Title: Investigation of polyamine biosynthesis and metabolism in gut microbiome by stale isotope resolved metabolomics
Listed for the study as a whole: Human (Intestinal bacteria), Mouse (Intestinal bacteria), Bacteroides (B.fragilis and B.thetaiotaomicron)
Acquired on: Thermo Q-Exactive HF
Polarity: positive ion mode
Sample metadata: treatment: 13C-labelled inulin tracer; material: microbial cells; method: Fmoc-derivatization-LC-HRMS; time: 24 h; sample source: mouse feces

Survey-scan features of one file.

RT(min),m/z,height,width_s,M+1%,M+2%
3.99,330.1730,7.7e5,6,44,-
3.99,342.6995,5.8e5,6,43,-
4.00,80.0500,1.2e6,21,-,-
4.01,136.0214,1.7e6,2,-,-
4.01,128.1071,1.2e6,3,11,-
4.01,359.6571,7.6e5,6,45,-
4.01,101.0964,1.8e6,2,-,-
4.01,129.1274,9.6e5,50,13,-
4.01,149.9773,6.6e5,18,-,-
4.02,81.0704,2.4e6,2,-,-
4.02,91.0394,1.9e6,6,-,-
4.02,87.0809,9.0e5,14,-,-
4.02,83.0860,8.0e5,8,-,-
4.02,123.0441,6.4e5,25,11,-
4.03,139.1116,1.6e6,4,-,-
4.03,342.2382,9.8e5,6,23,-
4.03,149.0447,5.9e5,3,-,-
4.03,137.1323,1.1e6,233,-,-
4.03,130.1227,6.9e5,3,-,-
4.03,344.2538,6.0e5,10,21,-
4.03,321.9359,5.2e5,5,-,-
4.03,214.9940,5.1e5,7,-,-
4.04,136.0214,1.9e6,3,-,-
4.05,513.2677,5.3e5,5,25,-
4.05,81.0704,2.5e6,5,-,-
4.05,91.0394,1.8e6,5,-,-
4.05,312.1259,9.4e5,6,20,-
4.06,136.0214,1.8e6,2,-,-
4.06,198.1486,1.0e6,5,-,-
4.06,130.1226,7.3e5,4,-,-
4.07,220.0965,1.7e6,5,14,-
4.07,229.1543,1.3e6,7,14,-
4.07,176.0704,1.1e6,5,13,-
4.07,130.1543,8.6e5,13,-,-
4.07,87.0445,6.8e5,46,-,-
4.07,113.0962,5.9e5,3,-,-
4.08,115.0391,1.1e6,7,-,-
4.08,224.0735,7.1e5,5,-,-
4.09,239.1103,5.0e5,5,-,-
4.10,79.0548,2.0e6,7,-,-
